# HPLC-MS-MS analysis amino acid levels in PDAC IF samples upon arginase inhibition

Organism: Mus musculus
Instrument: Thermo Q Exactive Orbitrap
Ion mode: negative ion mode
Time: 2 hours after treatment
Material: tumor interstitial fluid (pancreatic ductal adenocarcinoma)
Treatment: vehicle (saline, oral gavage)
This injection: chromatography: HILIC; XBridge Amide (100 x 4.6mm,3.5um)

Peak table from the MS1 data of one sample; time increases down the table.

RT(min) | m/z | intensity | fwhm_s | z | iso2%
5.25 | 135.9211 | 2.1e4 | 16 | - | -
5.25 | 473.2184 | 1.9e4 | 13 | - | -
5.28 | 309.0288 | 7.2e5 | 10 | 1 | 4
5.28 | 361.1807 | 5.5e5 | 9 | 1 | -
5.28 | 115.0765 | 4.1e5 | 19 | 1 | 15
5.28 | 91.0303 | 3.5e5 | 20 | - | -
5.28 | 393.2782 | 1.4e5 | 19 | 1 | 30
5.28 | 121.0409 | 1.2e5 | 9 | - | -
5.28 | 85.0047 | 9.7e4 | 81 | - | -
5.28 | 171.8317 | 4.7e4 | 19 | - | -
5.28 | 208.9450 | 2.7e4 | 7 | - | -
5.28 | 400.3074 | 2.6e4 | 35 | - | -
5.28 | 148.9245 | 2.6e4 | 10 | - | -
5.30 | 69.0095 | 3.0e5 | 101 | - | -
5.30 | 126.9051 | 1.8e5 | 23 | - | -
5.30 | 66.0178 | 1.2e5 | 182 | - | -
5.30 | 237.0981 | 1.1e5 | 13 | - | -
5.30 | 208.9754 | 4.9e4 | 14 | - | -
5.30 | 267.0275 | 4.1e4 | 20 | - | -
5.30 | 181.0622 | 3.7e4 | 9 | - | -
5.30 | 213.0535 | 3.5e4 | 12 | - | -
5.30 | 266.1607 | 3.3e4 | 13 | - | -
5.30 | 135.0053 | 3.1e4 | 10 | - | -
5.30 | 165.8375 | 2.7e4 | 10 | - | -
5.30 | 475.2683 | 2.7e4 | 12 | - | -
5.30 | 177.0770 | 2.1e4 | 7 | - | -
5.32 | 341.2086 | 2.1e5 | 12 | 1 | -
5.32 | 359.1902 | 1.9e5 | 16 | 1 | -
5.32 | 204.1243 | 7.3e4 | 15 | - | -
5.32 | 257.1761 | 6.2e4 | 41 | - | -
5.32 | 146.9660 | 4.5e4 | 20 | - | -
5.32 | 105.9604 | 3.9e4 | 94 | - | -
5.32 | 175.0249 | 3.5e4 | 20 | - | -
5.32 | 156.9448 | 3.0e4 | 33 | - | -
5.32 | 163.8405 | 2.9e4 | 15 | - | -
5.32 | 220.0952 | 2.3e4 | 7 | - | -
5.32 | 265.1480 | 1.8e4 | 12 | - | -
5.37 | 183.0664 | 1.0e5 | 16 | - | -
5.37 | 240.1009 | 9.6e4 | 13 | - | -
5.37 | 115.0356 | 3.8e4 | 12 | - | -
